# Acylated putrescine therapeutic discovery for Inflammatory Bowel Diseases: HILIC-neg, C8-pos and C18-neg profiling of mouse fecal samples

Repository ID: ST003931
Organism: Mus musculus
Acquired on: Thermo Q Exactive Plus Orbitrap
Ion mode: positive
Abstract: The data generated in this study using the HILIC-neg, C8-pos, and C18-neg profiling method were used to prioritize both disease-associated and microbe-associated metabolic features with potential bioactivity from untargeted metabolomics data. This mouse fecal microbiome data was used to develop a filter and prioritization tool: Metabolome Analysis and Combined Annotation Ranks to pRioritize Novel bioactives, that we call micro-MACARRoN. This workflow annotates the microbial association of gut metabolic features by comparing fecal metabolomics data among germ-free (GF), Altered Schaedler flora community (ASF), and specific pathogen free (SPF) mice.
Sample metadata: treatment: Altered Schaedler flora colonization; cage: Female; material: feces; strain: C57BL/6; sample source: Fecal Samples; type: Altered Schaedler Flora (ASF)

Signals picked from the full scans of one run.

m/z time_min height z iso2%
309.227 3.32 2.0e5 1 -
373.235 3.33 3.3e5 1 -
546.294 3.33 3.0e5 - -
241.141 3.33 2.2e5 - -
428.286 3.34 5.3e5 1 -
549.137 3.34 4.9e5 1 -
268.188 3.34 6.4e5 1 -
476.359 3.35 3.0e5 1 -
652.363 3.35 2.8e5 1 -
547.348 3.36 4.4e5 - -
254.223 3.36 1.8e5 - -
704.350 3.37 2.5e5 1 -
567.318 3.37 6.0e5 1 -
472.312 3.37 5.3e5 1 -
238.178 3.37 2.6e5 - -
686.340 3.37 2.2e5 - -
561.292 3.39 2.4e5 - -
334.295 3.39 2.2e5 1 -
635.200 3.39 2.1e5 1 -
412.254 3.39 1.9e5 - -
512.269 3.40 3.1e5 1 -
529.295 3.40 6.4e5 1 -
547.312 3.40 2.7e5 - -
250.178 3.41 8.8e5 - -
516.338 3.41 4.2e5 1 -
298.199 3.41 2.5e5 - -
573.292 3.41 6.7e5 1 -
367.210 3.42 1.9e5 - -
563.248 3.42 8.7e5 1 -
595.274 3.42 2.6e5 1 -
607.274 3.43 1.0e6 - -
603.302 3.43 7.7e5 1 -
267.176 3.43 5.4e5 - -
407.203 3.43 2.9e5 1 -
560.364 3.43 2.8e5 1 -
506.249 3.43 2.5e5 - -
651.230 3.43 2.1e5 1 -
618.238 3.43 8.0e5 1 9
625.284 3.43 4.3e5 1 -
520.271 3.43 2.0e5 1 -
656.185 3.43 2.0e5 1 -
662.202 3.43 1.9e5 - -
414.194 3.44 3.7e5 1 -
542.252 3.44 2.6e5 1 -
438.285 3.44 8.0e5 1 -
456.281 3.44 4.2e5 1 -
403.230 3.44 3.8e5 1 -
381.248 3.45 9.0e5 1 -
225.110 3.45 2.2e5 - -
604.390 3.45 1.8e5 - -
450.285 3.45 2.3e5 - -
580.349 3.45 1.9e5 - -
608.277 3.46 3.5e5 - -
673.341 3.46 2.5e5 - -
599.343 3.46 1.8e5 - -
230.175 3.47 6.6e5 1 -
553.338 3.47 5.1e5 - -
596.344 3.47 4.6e5 1 -
565.263 3.47 6.5e5 1 -
554.776 3.47 2.8e5 - -
561.327 3.47 2.6e5 - -
557.756 3.47 2.2e5 - -
1084.037 3.47 1.8e5 - -
621.363 3.48 5.5e5 1 -
557.297 3.48 5.2e5 1 -
476.239 3.48 4.3e5 - -
795.926 3.48 4.0e5 2 -
470.232 3.48 3.2e5 - -
574.353 3.48 2.4e5 - -
242.175 3.48 2.4e5 - -
815.901 3.48 2.3e5 - -
237.148 3.48 2.2e5 - -
826.392 3.48 2.0e5 - -
544.285 3.48 1.8e5 - -
525.271 3.48 8.8e5 1 -
567.281 3.48 6.1e5 - -
649.344 3.48 3.8e5 1 -
1069.538 3.48 2.3e5 1 -
1061.555 3.48 2.2e5 2 -
784.935 3.48 2.2e5 2 -
378.227 3.48 1.9e5 - -
1029.575 3.48 1.9e5 1 -
496.273 3.48 9.0e5 1 -
442.301 3.48 8.3e5 1 -
1048.618 3.48 6.5e5 1 29
515.287 3.48 5.3e5 - -
547.341 3.48 4.9e5 1 -
571.275 3.48 3.8e5 - -
450.269 3.48 3.7e5 - -
792.918 3.48 2.7e5 2 -
1051.066 3.48 2.6e5 - -
814.899 3.48 2.6e5 - -
527.288 3.48 2.5e5 - -
507.260 3.48 2.4e5 - -
1091.519 3.48 2.4e5 - -
488.238 3.48 2.4e5 - -
806.918 3.48 2.1e5 2 -
520.313 3.48 2.1e5 - -
1064.562 3.48 1.9e5 2 -
696.305 3.48 1.8e5 - -
1075.554 3.49 5.4e5 1 33
410.220 3.49 3.8e5 - -
698.322 3.49 3.8e5 1 -
402.203 3.49 3.6e5 - -
803.909 3.49 3.2e5 - -
274.201 3.49 2.4e5 - -
436.269 3.49 2.3e5 - -
417.333 3.49 2.0e5 - -
325.201 3.49 1.9e5 - -
543.785 3.49 1.9e5 - -
537.271 3.49 5.0e5 - -
633.350 3.49 3.0e5 1 -
536.267 3.49 2.1e5 - -
1072.545 3.49 1.8e5 2 -
459.238 3.49 1.8e5 - -
428.210 3.50 6.3e5 1 -
557.254 3.50 4.0e5 - -
815.401 3.50 2.9e5 - -
1094.528 3.50 2.0e5 2 -
538.782 3.50 2.3e5 - -
825.890 3.50 2.2e5 1 -
549.272 3.50 2.1e5 - -
804.410 3.50 2.0e5 - -
486.327 3.51 9.4e5 1 -
460.244 3.51 8.1e5 1 -
484.242 3.51 6.1e5 1 -
622.234 3.51 4.0e5 1 -
577.264 3.51 3.9e5 - -
496.302 3.51 2.4e5 - -
434.275 3.51 2.0e5 - -
589.321 3.51 2.7e5 - -
1097.536 3.51 2.3e5 1 -
571.312 3.51 2.3e5 - -
281.175 3.51 2.1e5 - -
318.275 3.52 2.1e5 - -
568.284 3.52 2.2e5 - -
458.348 3.52 2.2e5 - -
530.354 3.52 7.3e5 1 -
525.305 3.52 1.8e5 - -
257.222 3.52 1.8e5 - -
538.303 3.53 6.1e5 1 -
362.217 3.54 3.2e5 - -
238.178 3.54 2.2e5 - -
574.380 3.54 4.5e5 - -
543.280 3.54 3.9e5 - -
470.296 3.54 3.1e5 1 -
279.093 3.54 2.8e5 1 -
501.270 3.54 2.5e5 1 -
314.233 3.55 5.3e5 1 -
449.154 3.56 5.3e5 1 -
618.406 3.56 3.0e5 1 -
404.174 3.56 2.5e5 - -
299.162 3.56 2.2e5 - -
386.290 3.56 8.0e5 1 -
246.243 3.56 6.8e5 1 -
298.199 3.57 5.6e5 1 -
254.173 3.57 3.0e5 - -
535.304 3.57 2.0e5 - -
554.276 3.57 7.7e5 - -
576.258 3.57 6.6e5 - -
427.267 3.57 3.3e5 1 -
232.191 3.57 2.8e5 - -
241.141 3.57 2.7e5 - -
225.196 3.57 2.5e5 - -
478.263 3.58 6.9e5 1 -
460.291 3.58 4.3e5 1 -
489.320 3.58 2.8e5 1 -
295.190 3.58 2.6e5 - -
705.348 3.58 2.4e5 1 -
603.302 3.58 2.3e5 1 -
413.305 3.58 3.8e5 1 -
484.364 3.58 3.1e5 1 -
570.241 3.58 2.6e5 1 -
431.316 3.58 2.3e5 1 -
567.316 3.59 3.0e5 1 -
439.290 3.59 4.5e5 - -
514.323 3.59 3.0e5 - -
386.254 3.60 1.0e6 1 -
358.259 3.60 4.5e5 - -
495.260 3.60 2.1e5 - -
527.284 3.61 2.4e5 1 -
461.272 3.61 3.8e5 - -
369.226 3.61 2.9e5 1 -
359.270 3.61 2.7e5 1 -
393.275 3.61 1.9e5 - -
302.244 3.61 1.9e5 - -
531.310 3.61 8.5e5 - -
509.357 3.61 3.6e5 1 -
377.136 3.61 3.0e5 - -
355.154 3.62 3.0e5 1 -
597.288 3.62 2.5e5 1 -
256.191 3.62 3.0e5 - -
241.180 3.62 2.5e5 - -
310.199 3.62 2.0e5 - -
378.264 3.62 1.8e5 - -
401.337 3.63 4.7e5 1 -
525.388 3.63 2.1e5 1 -
482.294 3.63 5.4e5 1 -
544.369 3.64 1.0e6 1 -
500.305 3.64 5.3e5 - -
279.093 3.64 3.4e5 - -
318.275 3.64 2.9e5 - -
522.287 3.64 2.2e5 - -
257.222 3.64 2.1e5 - -
243.195 3.64 8.4e5 1 -
563.290 3.64 6.5e5 1 -
378.212 3.64 5.2e5 1 -
501.307 3.64 3.8e5 - -
298.178 3.64 3.7e5 - -
397.318 3.64 3.1e5 1 -
255.159 3.64 2.2e5 - -
362.326 3.64 1.8e5 - -
419.299 3.65 3.7e5 1 -
689.347 3.65 2.5e5 1 -
434.275 3.65 2.3e5 - -
510.272 3.65 2.3e5 - -
588.396 3.65 7.0e5 1 -
487.288 3.65 6.6e5 1 -
537.321 3.65 1.9e5 - -
355.246 3.65 4.6e5 - -
234.185 3.65 3.4e5 - -
333.264 3.65 2.6e5 - -
455.262 3.66 3.6e5 - -
418.280 3.66 2.3e5 - -
632.422 3.66 4.6e5 1 -
383.243 3.66 4.3e5 1 -
317.191 3.66 3.2e5 - -
450.307 3.67 2.4e5 1 -
308.222 3.67 3.8e5 1 -
676.448 3.67 2.8e5 1 -
392.210 3.67 2.7e5 - -
348.214 3.67 2.6e5 - -
340.248 3.67 2.2e5 - -
316.248 3.68 5.6e5 1 -
251.000 3.68 1.0e6 1 57
512.343 3.68 2.9e5 1 -
358.051 3.68 1.8e5 - -
422.253 3.69 1.8e5 - -
309.205 3.69 2.4e5 - -
348.275 3.69 2.3e5 - -
386.254 3.69 1.1e6 1 -
527.299 3.69 2.5e5 1 -
301.199 3.69 2.1e5 - -
529.315 3.70 5.3e5 1 -
528.338 3.70 2.9e5 - -
279.217 3.70 2.8e5 - -
399.262 3.70 2.4e5 - -
353.230 3.71 4.3e5 - -
371.241 3.71 2.8e5 - -
343.188 3.71 2.5e5 - -
377.280 3.71 8.8e5 1 -
534.256 3.71 3.2e5 - -
541.350 3.71 2.4e5 1 -
416.301 3.72 2.6e5 - -
573.328 3.72 2.5e5 - -
277.144 3.72 2.2e5 - -
390.358 3.72 2.7e5 1 -
351.215 3.72 1.9e5 - -
613.300 3.73 1.0e6 1 -
401.278 3.73 7.9e5 - -
417.273 3.73 5.4e5 - -
615.339 3.73 3.4e5 1 -
375.228 3.73 3.1e5 - -
412.306 3.73 2.4e5 - -
249.206 3.73 2.2e5 - -
225.091 3.73 2.1e5 - -
497.332 3.73 2.4e5 - -
264.157 3.73 2.2e5 - -
548.325 3.73 2.0e5 - -
434.326 3.73 3.1e5 1 -
519.315 3.74 4.9e5 1 -
267.157 3.74 2.0e5 - -
339.178 3.74 5.7e5 1 -
619.311 3.74 5.2e5 1 -
622.234 3.74 5.0e5 - -
311.221 3.74 2.9e5 - -
553.294 3.74 2.8e5 - -
399.181 3.74 2.5e5 - -
1098.540 3.75 9.1e5 - -
602.411 3.75 8.1e5 1 -
240.196 3.75 8.0e5 1 -
553.339 3.75 7.0e5 - -
242.175 3.75 6.9e5 1 -
359.189 3.75 4.8e5 - -
399.322 3.75 4.5e5 1 -
317.196 3.75 4.4e5 - -
829.401 3.75 3.2e5 - -
593.329 3.75 3.1e5 - -
689.347 3.75 3.0e5 - -
377.199 3.75 2.8e5 - -
376.342 3.75 2.8e5 - -
513.299 3.75 2.7e5 - -
557.756 3.75 2.4e5 - -
546.261 3.75 2.2e5 - -
491.312 3.75 2.0e5 - -
281.175 3.75 2.0e5 - -
458.348 3.75 1.9e5 - -
223.064 3.75 8.8e5 - -
573.291 3.75 4.5e5 1 -
814.900 3.75 3.4e5 - -
815.902 3.75 3.0e5 - -
578.355 3.75 3.0e5 - -
535.273 3.75 2.6e5 - -
299.185 3.75 2.4e5 - -
914.472 3.75 2.2e5 1 -
1083.538 3.75 2.2e5 2 -
238.144 3.75 2.2e5 - -
1094.527 3.75 1.9e5 - -
373.212 3.75 1.8e5 - -
548.344 3.76 4.5e5 - -
524.275 3.76 4.3e5 - -
319.190 3.76 3.7e5 - -
803.910 3.76 3.4e5 2 -
825.891 3.76 3.4e5 1 -
253.143 3.76 3.2e5 - -
1086.562 3.76 2.5e5 1 -
817.908 3.76 2.3e5 2 -
334.222 3.76 1.9e5 - -
288.180 3.76 1.8e5 - -
646.437 3.76 7.5e5 1 -
547.342 3.76 6.6e5 - -
1092.582 3.76 6.0e5 1 32
690.464 3.76 5.4e5 1 -
1091.519 3.76 4.8e5 1 29
1054.074 3.76 3.2e5 - -
1061.556 3.76 2.8e5 1 -
571.350 3.76 2.7e5 - -
806.917 3.76 2.7e5 2 -
223.169 3.76 2.5e5 - -
522.326 3.76 2.2e5 - -
795.926 3.76 2.0e5 2 -
414.249 3.76 2.0e5 - -
1043.081 3.76 2.0e5 - -
231.159 3.76 1.9e5 - -
1092.021 3.76 1.8e5 2 -
569.334 3.77 1.0e6 1 -
1075.554 3.77 8.1e5 1 38
1082.671 3.77 5.5e5 1 -
474.296 3.77 5.1e5 1 -
311.185 3.77 5.0e5 - -
546.329 3.77 4.6e5 - -
422.171 3.77 4.6e5 1 -
397.306 3.77 4.1e5 - -
1095.029 3.77 2.7e5 2 -
1064.563 3.77 2.7e5 2 -
574.356 3.77 2.6e5 - -
1072.543 3.77 2.3e5 2 -
315.122 3.77 2.0e5 - -
1069.539 3.77 1.8e5 - -
815.401 3.77 4.0e5 1 -
522.260 3.77 3.9e5 - -
1070.600 3.77 3.5e5 1 -
283.190 3.77 3.3e5 - -
934.492 3.77 2.6e5 - -
275.200 3.77 2.3e5 - -
432.241 3.77 2.1e5 - -
414.321 3.77 1.1e6 1 -
556.330 3.77 5.8e5 1 -
514.292 3.77 5.2e5 1 -
1099.540 3.77 4.2e5 - -
828.900 3.77 3.3e5 - -
826.392 3.77 3.2e5 2 -
557.254 3.77 2.9e5 - -
623.238 3.77 2.2e5 - -
602.306 3.77 2.1e5 - -
520.309 3.78 4.4e5 1 -
227.201 3.78 3.7e5 - -
573.357 3.78 3.2e5 - -
323.222 3.78 2.4e5 - -
398.275 3.78 2.4e5 - -
282.172 3.78 2.3e5 - -
265.179 3.78 2.2e5 - -
489.320 3.78 2.2e5 - -
251.163 3.78 1.8e5 - -
243.195 3.79 6.6e5 1 -
563.337 3.79 3.2e5 - -
829.901 3.79 1.9e5 - -
628.250 3.79 1.8e5 - -
359.327 3.79 5.5e5 1 -
267.195 3.79 4.4e5 1 -
285.206 3.79 4.2e5 - -
295.190 3.79 3.5e5 - -
242.284 3.79 3.1e5 - -
906.497 3.79 2.9e5 1 -
299.222 3.79 2.6e5 - -
570.384 3.79 2.5e5 - -
281.211 3.79 2.4e5 - -
302.233 3.79 1.9e5 - -
243.159 3.80 4.3e5 1 -
225.149 3.80 4.0e5 - -
371.241 3.80 3.4e5 - -
555.282 3.80 2.4e5 - -
586.379 3.80 2.1e5 - -
417.273 3.80 2.0e5 - -
317.172 3.80 8.2e5 1 -
253.180 3.80 5.7e5 1 -
366.264 3.80 4.2e5 1 -
316.285 3.80 2.6e5 - -
531.330 3.80 2.6e5 - -
407.279 3.81 7.4e5 1 -
